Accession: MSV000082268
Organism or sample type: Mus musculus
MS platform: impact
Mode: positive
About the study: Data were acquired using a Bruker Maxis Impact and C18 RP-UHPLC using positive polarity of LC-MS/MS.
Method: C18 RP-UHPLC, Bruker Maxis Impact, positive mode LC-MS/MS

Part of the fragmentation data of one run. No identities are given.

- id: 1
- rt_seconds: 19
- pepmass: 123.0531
|mz|rel_int|
|---|---|
|78.0327|27|
|79.0390|3|
|80.0483|100|
|81.0516|4|
|95.0593|2|
|96.0423|27|
|97.0454|2|
|105.0418|4|
|111.0291|5|
|123.0532|76|
$$$$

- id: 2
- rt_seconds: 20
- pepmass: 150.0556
|mz|rel_int|
|---|---|
|81.0062|6|
|84.0410|5|
|87.0252|5|
|107.0334|8|
|110.0330|69|
|128.0438|6|
|134.0445|6|
|135.0278|100|
|136.0089|9|
|136.0295|4|
$$$$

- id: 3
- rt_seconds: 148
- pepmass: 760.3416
|mz|rel_int|
|---|---|
|86.0958|21|
|129.0996|47|
|185.0895|54|
|213.0848|81|
|230.1481|24|
|249.1059|24|
|326.1691|38|
|377.2022|21|
|454.2302|22|
|760.3429|100|
$$$$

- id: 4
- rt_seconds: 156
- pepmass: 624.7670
|mz|rel_int|
|---|---|
|393.9692|2|
|413.9755|1|
|455.9856|2|
|475.9923|2|
|477.9883|4|
|540.0052|11|
|541.0068|2|
|558.0160|4|
|622.0287|100|
|623.0314|17|
$$$$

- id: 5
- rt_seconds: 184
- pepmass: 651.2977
|mz|rel_int|
|---|---|
|129.0641|22|
|132.1008|25|
|147.0748|26|
|173.1254|39|
|219.1321|100|
|240.0961|25|
|258.1047|25|
|284.1237|42|
|413.1677|35|
|528.1955|51|
$$$$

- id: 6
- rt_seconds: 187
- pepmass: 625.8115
|mz|rel_int|
|---|---|
|393.9686|3|
|475.9944|4|
|477.9880|4|
|478.9894|4|
|540.0044|10|
|541.0069|10|
|559.0192|4|
|622.0272|47|
|623.0320|100|
|624.0344|16|
$$$$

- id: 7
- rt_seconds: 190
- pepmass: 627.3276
|mz|rel_int|
|---|---|
|226.1540|6|
|479.9991|10|
|542.0128|11|
|623.0317|5|
|624.0353|100|
|625.0400|12|
$$$$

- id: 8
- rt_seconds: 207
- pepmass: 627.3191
|mz|rel_int|
|---|---|
|542.0147|12|
|622.0344|5|
|624.0349|100|
|625.0363|15|
|627.3187|43|
$$$$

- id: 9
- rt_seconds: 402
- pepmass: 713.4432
|mz|rel_int|
|---|---|
|371.1565|1|
|713.4446|100|
$$$$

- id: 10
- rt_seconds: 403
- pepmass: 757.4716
|mz|rel_int|
|---|---|
|757.3854|3|
|757.4722|100|
$$$$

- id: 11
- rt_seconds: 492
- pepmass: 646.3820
|mz|rel_int|
|---|---|
|161.0568|19|
|175.1089|6|
|177.0875|5|
|217.1200|100|
|218.1228|15|
|261.1465|55|
|262.1497|9|
|325.2147|87|
|326.2170|22|
|367.2235|5|
$$$$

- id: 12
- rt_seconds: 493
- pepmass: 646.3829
|mz|rel_int|
|---|---|
|161.0575|19|
|175.1100|7|
|177.0891|6|
|217.1192|100|
|218.1217|9|
|261.1465|55|
|262.1507|5|
|325.2141|87|
|326.2160|24|
|367.2238|6|
$$$$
